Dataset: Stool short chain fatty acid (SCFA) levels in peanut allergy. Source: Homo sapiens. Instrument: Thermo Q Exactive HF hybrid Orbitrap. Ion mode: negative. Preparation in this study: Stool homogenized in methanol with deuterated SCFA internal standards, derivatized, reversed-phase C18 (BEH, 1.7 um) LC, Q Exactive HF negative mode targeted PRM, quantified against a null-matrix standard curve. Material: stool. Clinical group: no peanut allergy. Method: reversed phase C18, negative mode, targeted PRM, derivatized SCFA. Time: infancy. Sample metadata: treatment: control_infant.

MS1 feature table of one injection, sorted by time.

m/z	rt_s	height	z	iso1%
242.8761	300	7.5e3	-	-
207.9758	300	5.1e3	-	-
334.8810	300	5.6e3	-	-
182.9211	301	1.7e4	-	-
224.8828	301	5.1e3	-	-
189.0528	301	6.6e3	-	-
292.8707	301	5.9e3	-	-
339.9125	301	5.5e3	-	-
433.8373	302	6.2e3	-	-
419.8890	302	5.2e3	-	-
154.9228	302	5.7e3	-	-
184.8952	302	5.2e3	-	-
180.8130	302	8.2e3	-	-
163.8967	302	7.5e3	-	-
270.9488	302	6.5e3	-	-
356.9245	302	5.8e3	-	-
154.9457	302	5.3e3	-	-
284.9548	302	5.3e3	-	-
230.7663	302	4.9e3	-	-
267.9091	302	6.6e3	-	-
288.9150	302	5.4e3	-	-
289.8905	302	5.3e3	-	-
297.9197	302	5.2e3	-	-
411.9090	302	5.0e3	-	-
210.9295	302	4.9e3	-	-
182.9211	303	1.7e4	-	-
181.0159	303	1.3e4	-	-
249.9050	303	6.6e3	-	-
323.9386	303	6.2e3	-	-
483.8549	303	5.5e3	-	-
199.8991	303	1.6e4	-	-
475.8606	303	6.1e3	-	-
434.8741	303	5.4e3	-	-
300.9196	303	6.7e3	-	-
264.9288	303	6.3e3	-	-
280.9392	303	5.5e3	-	-
165.0186	303	1.1e4	-	-
278.9713	303	6.6e3	-	-
240.9031	303	5.0e3	-	-
311.8523	304	6.6e3	-	-
211.9079	304	5.2e3	-	-
195.9242	304	5.0e3	-	-
174.9964	304	2.6e4	-	-
235.9903	304	1.7e4	-	-
243.0112	304	7.9e3	-	-
334.1163	304	7.8e3	-	-
180.8123	304	7.6e3	-	-
172.0974	304	6.6e3	-	-
228.9941	304	5.9e3	-	-
249.0307	304	5.8e3	-	-
347.9428	304	5.1e3	-	-
395.9091	304	1.9e4	-	-
225.0619	304	7.0e3	-	-
333.8964	304	6.7e3	-	-
228.9635	304	8.0e3	-	-
207.0509	304	6.4e3	-	-
171.0194	305	1.1e4	-	-
363.8893	305	5.7e3	-	-
182.9211	305	1.7e4	-	-
189.8702	305	5.6e3	-	-
441.8933	305	5.5e3	-	-
174.9153	305	2.6e4	-	-
235.8632	305	1.5e4	-	-
318.9526	305	6.9e3	-	-
293.0896	305	6.4e3	-	-
200.9402	305	5.6e3	-	-
163.0393	305	5.1e3	-	-
391.8886	305	5.0e3	-	-
230.8870	306	7.6e3	-	-
237.9076	306	7.2e3	-	-
306.8591	306	5.3e3	-	-
162.9817	306	5.3e3	-	-
324.9085	306	5.0e3	-	-
172.9407	306	3.0e4	-	-
345.8646	306	7.7e3	-	-
332.9325	306	6.8e3	-	-
192.9323	306	5.8e3	-	-
365.9027	306	5.5e3	-	-
304.0500	306	8.9e3	-	-
322.1524	306	6.6e3	-	-
242.8757	306	6.6e3	-	-
237.9561	306	6.4e3	-	-
198.9222	306	5.2e3	-	-
186.8875	306	5.1e3	-	-
362.9415	307	8.0e3	-	-
482.8124	307	6.4e3	-	-
384.8628	307	6.3e3	-	-
323.1000	307	5.8e3	-	-
259.9195	307	6.6e3	-	-
292.8706	307	5.1e3	-	-
308.1368	307	4.8e3	-	-
165.9299	307	7.4e3	-	-
244.9603	307	6.4e3	-	-
267.9089	307	6.3e3	-	-
199.8990	308	1.3e4	-	-
175.1160	308	1.3e4	-	-
180.9294	308	1.1e4	-	-
244.9397	308	8.6e3	-	-
400.9099	308	8.3e3	-	-
416.8474	308	6.6e3	-	-
354.8962	308	6.3e3	-	-
353.8568	308	5.2e3	-	-
174.9144	308	2.5e4	-	-
235.8617	308	1.4e4	-	-
240.9248	308	7.0e3	-	-
192.8900	308	5.9e3	-	-
300.9857	308	5.4e3	-	-
322.9141	309	5.7e3	-	-
453.8558	309	5.6e3	-	-
226.8998	309	7.1e3	-	-
174.9968	309	2.4e4	-	-
342.9479	309	8.9e3	-	-
217.9585	309	7.7e3	-	-
154.9457	309	6.3e3	-	-
271.9245	309	5.9e3	-	-
391.8885	309	5.8e3	-	-
308.9074	309	5.5e3	-	-
281.8551	309	5.1e3	-	-
362.9757	309	1.5e4	-	-
189.8885	309	6.0e3	-	-
280.9385	309	5.9e3	-	-
350.1474	309	5.0e3	-	-
360.9782	310	2.5e4	-	-
180.8121	310	9.4e3	-	-
214.9702	310	6.2e3	-	-
367.1377	310	5.6e3	-	-
408.0016	310	2.4e4	-	-
393.0372	310	2.3e4	-	-
475.9892	310	1.1e4	-	-
301.0526	310	9.1e3	-	-
389.0254	310	8.7e3	-	-
397.9728	310	8.4e3	-	-
183.9126	310	6.5e3	-	-
276.9800	310	5.7e3	-	-
441.8933	310	5.3e3	-	-
264.0763	310	1.7e4	-	-
461.0248	310	1.3e4	-	-
467.0415	310	1.1e4	-	-
348.0566	310	7.2e3	-	-
361.0466	310	6.3e3	-	-
383.8519	310	4.9e3	-	-
359.9698	310	2.9e4	-	-
299.0556	310	2.6e4	-	-
377.0719	310	1.7e4	-	-
321.0375	310	1.5e4	-	-
254.9417	310	8.8e3	-	-
274.9606	310	6.4e3	-	-
163.8967	310	5.9e3	-	-
178.9936	310	5.9e3	-	-
163.0393	310	5.8e3	-	-
237.8976	310	5.3e3	-	-
189.8702	310	5.0e3	-	-
361.9676	311	1.9e4	-	-
424.1886	311	1.6e4	-	-
180.9302	311	8.6e3	-	-
276.9225	311	6.2e3	-	-
387.9441	311	6.0e3	-	-
231.9555	311	5.9e3	-	-
168.9232	311	5.8e3	-	-
180.8129	311	5.6e3	-	-
422.9455	311	5.2e3	-	-
316.8970	311	5.1e3	-	-
227.9667	311	7.5e3	-	-
249.9050	311	7.1e3	-	-
310.8580	311	5.9e3	-	-
354.9007	311	5.5e3	-	-
199.8992	312	1.4e4	-	-
224.8828	312	6.3e3	-	-
339.9122	312	6.0e3	-	-
324.9085	312	5.2e3	-	-
414.8905	312	6.9e3	-	-
154.0138	312	5.5e3	-	-
283.9296	312	7.0e3	-	-
328.0904	312	5.5e3	-	-
265.0945	313	1.8e4	-	-
420.2738	313	1.0e4	-	-
301.0309	313	7.5e3	-	-
172.8674	313	6.4e3	-	-
292.8707	313	6.3e3	-	-
228.9941	313	6.0e3	-	-
151.0392	313	5.9e3	-	-
460.8575	313	5.5e3	-	-
186.8876	313	5.3e3	-	-
244.9604	313	5.2e3	-	-
211.9079	313	5.1e3	-	-
182.9212	313	1.8e4	-	-
309.1209	313	1.3e4	-	-
255.9220	313	9.4e3	-	-
166.0138	313	7.9e3	-	-
267.8871	313	6.7e3	-	-
215.9264	313	5.3e3	-	-
232.7640	313	5.2e3	-	-
380.9233	313	4.8e3	-	-
475.8605	313	6.2e3	-	-
168.9055	313	5.6e3	-	-
226.9001	313	5.2e3	-	-
271.9022	313	5.4e3	-	-
198.9223	313	5.3e3	-	-
160.9145	313	5.1e3	-	-
251.0787	313	5.1e3	-	-
242.8769	314	6.4e3	-	-
290.9715	314	4.9e3	-	-
174.9147	314	2.5e4	-	-
235.8623	314	1.5e4	-	-
240.9030	314	4.9e3	-	-
250.8843	314	4.8e3	-	-
197.0428	314	4.8e3	-	-
192.9323	314	6.5e3	-	-
173.1178	314	5.8e3	-	-
281.8551	314	6.0e3	-	-
248.8913	314	5.4e3	-	-
288.9149	314	5.3e3	-	-
214.9702	314	4.8e3	-	-
276.9225	315	5.2e3	-	-
168.9196	315	7.3e3	-	-
438.8744	315	7.3e3	-	-
192.8900	315	5.7e3	-	-
180.9294	315	1.2e4	-	-
272.9446	315	5.9e3	-	-
333.8957	315	6.4e3	-	-
248.9096	315	5.4e3	-	-
390.8925	316	6.6e3	-	-
228.9636	316	5.3e3	-	-
324.9086	316	4.9e3	-	-
360.1055	316	1.5e4	-	-
199.8992	316	1.4e4	-	-
230.8870	316	7.5e3	-	-
236.9123	316	7.0e3	-	-
400.9100	316	5.8e3	-	-
282.0736	316	5.2e3	-	-
216.9370	316	5.2e3	-	-
365.8895	317	1.3e4	-	-
308.9074	317	5.2e3	-	-
204.9366	317	4.9e3	-	-
181.0167	317	1.2e4	-	-
222.9061	317	7.4e3	-	-
155.8734	317	5.9e3	-	-
296.8826	317	6.8e3	-	-
174.9334	318	5.5e3	-	-
174.9148	318	2.3e4	-	-
182.9213	318	1.6e4	-	-
211.9079	318	5.3e3	-	-
300.9858	318	4.9e3	-	-
199.8989	318	9.6e3	-	-
303.9503	318	5.0e3	-	-
180.9299	318	1.1e4	-	-
166.0137	318	8.7e3	-	-
207.9758	319	7.1e3	-	-
165.9300	319	6.5e3	-	-
201.9058	319	4.9e3	-	-
483.8546	319	5.6e3	-	-
204.9366	319	5.4e3	-	-
160.9147	319	4.9e3	-	-
276.9225	319	6.7e3	-	-
163.0393	319	5.3e3	-	-
199.0584	319	1.1e4	-	-
422.9455	319	5.7e3	-	-
256.9373	319	5.4e3	-	-
174.9972	320	2.5e4	-	-
181.0165	320	1.1e4	-	-
201.9320	320	9.7e3	-	-
166.0137	320	8.1e3	-	-
185.0062	320	6.6e3	-	-
183.9126	320	6.4e3	-	-
151.0392	320	6.0e3	-	-
154.9457	320	5.8e3	-	-
231.9555	320	5.8e3	-	-
280.9385	320	5.6e3	-	-
270.9488	320	5.0e3	-	-
433.8374	320	5.8e3	-	-
363.8763	320	5.0e3	-	-
180.8124	320	1.0e4	-	-
317.8925	320	6.9e3	-	-
423.8435	320	6.5e3	-	-
323.9386	320	6.2e3	-	-
265.9280	320	5.5e3	-	-
154.0138	320	5.5e3	-	-
266.9902	320	4.8e3	-	-
238.0832	321	8.6e3	-	-
259.9196	321	6.6e3	-	-
163.8966	321	5.6e3	-	-
199.8992	321	1.3e4	-	-
350.1839	321	1.0e4	-	-
304.0901	321	8.3e3	-	-
356.9245	321	5.8e3	-	-
331.1092	321	2.1e4	-	-
182.9211	321	1.5e4	-	-
199.9209	321	6.6e3	-	-
354.8962	321	6.2e3	-	-
166.0136	321	6.5e3	-	-
380.9232	321	5.3e3	-	-
283.0874	321	5.3e3	-	-
359.8531	321	5.2e3	-	-
174.9334	321	5.0e3	-	-
361.9856	322	5.9e3	-	-
216.9369	322	5.5e3	-	-
272.9445	322	5.2e3	-	-
401.8833	322	4.8e3	-	-
328.0903	322	3.0e4	1	18
266.0979	322	1.6e4	-	-
301.0713	322	1.2e4	-	-
283.9544	322	5.3e3	-	-
174.9150	322	2.1e4	-	-
175.1160	322	1.2e4	-	-
339.9122	322	7.8e3	-	-
333.0822	323	7.1e3	-	-
482.8124	323	6.4e3	-	-
274.9606	323	5.5e3	-	-
292.8707	323	5.4e3	-	-
172.0974	323	1.2e4	-	-
197.0427	323	5.2e3	-	-
323.9387	323	5.0e3	-	-
199.8992	323	1.1e4	-	-
365.8894	323	1.1e4	-	-
314.8743	323	6.8e3	-	-
171.9404	323	6.3e3	-	-
469.9137	323	5.0e3	-	-
261.8926	324	7.3e3	-	-
259.9196	324	5.4e3	-	-
308.9123	324	5.3e3	-	-
198.9223	324	5.2e3	-	-
166.0137	324	7.8e3	-	-
348.8597	324	6.8e3	-	-
168.9055	324	4.8e3	-	-
468.8974	324	5.6e3	-	-
359.8531	324	4.8e3	-	-
317.8926	324	7.4e3	-	-
345.8646	324	6.7e3	-	-
227.9667	324	6.1e3	-	-
334.8809	324	5.6e3	-	-
441.8932	324	5.3e3	-	-
182.9210	325	1.3e4	-	-
332.9226	325	1.2e4	-	-
282.0735	325	5.4e3	-	-
288.9149	325	4.8e3	-	-
362.0670	325	1.2e4	-	-
332.9325	325	7.3e3	-	-
433.8373	325	6.3e3	-	-
240.9248	325	5.9e3	-	-
190.9041	325	5.7e3	-	-
222.9194	325	5.2e3	-	-
366.9312	325	9.1e3	-	-
384.8630	325	6.9e3	-	-
341.9061	325	5.2e3	-	-
154.9457	325	5.0e3	-	-
475.8604	325	4.8e3	-	-
174.9144	326	2.5e4	-	-
235.8624	326	1.4e4	-	-
180.9298	326	1.3e4	-	-
199.8991	326	1.1e4	-	-
263.8896	326	5.5e3	-	-
193.9263	326	5.4e3	-	-
271.9021	326	5.2e3	-	-
284.9550	326	4.9e3	-	-
242.8768	326	6.6e3	-	-
198.9223	326	5.5e3	-	-
238.8710	326	4.9e3	-	-
280.9387	326	5.1e3	-	-
192.9323	327	5.5e3	-	-
237.9561	327	5.1e3	-	-
265.9280	327	5.0e3	-	-
264.9288	327	4.8e3	-	-
174.9973	327	2.4e4	-	-
298.8877	327	5.7e3	-	-
300.9195	327	4.9e3	-	-
287.0637	328	1.9e4	-	-
320.9586	328	8.4e3	-	-
207.0119	328	7.4e3	-	-
292.0556	328	1.6e4	-	-
260.0446	328	9.5e3	-	-
395.9618	328	5.6e3	-	-
423.8436	328	5.3e3	-	-
228.9941	328	5.1e3	-	-
166.0138	328	8.2e3	-	-
301.0061	328	7.0e3	-	-
272.9445	328	5.0e3	-	-
239.9351	328	4.9e3	-	-
380.9233	328	4.8e3	-	-
174.9145	329	2.3e4	-	-
180.9294	329	1.1e4	-	-
182.9209	329	1.5e4	-	-
434.8736	329	4.9e3	-	-
174.9970	329	2.5e4	-	-
414.8905	329	5.8e3	-	-
292.8706	329	5.6e3	-	-
248.9096	329	5.3e3	-	-
287.9130	329	4.9e3	-	-
180.0839	330	1.5e4	-	-
207.9849	330	7.1e3	-	-
355.8556	330	6.9e3	-	-
276.9800	330	6.1e3	-	-
199.9209	330	6.1e3	-	-
217.0213	330	4.8e3	-	-
214.9484	330	4.9e3	-	-
199.8993	330	1.4e4	-	-
392.9521	330	1.0e4	-	-
195.0634	330	7.1e3	-	-
348.8595	330	5.8e3	-	-
314.9356	331	1.4e4	-	-
164.0459	331	7.9e3	-	-
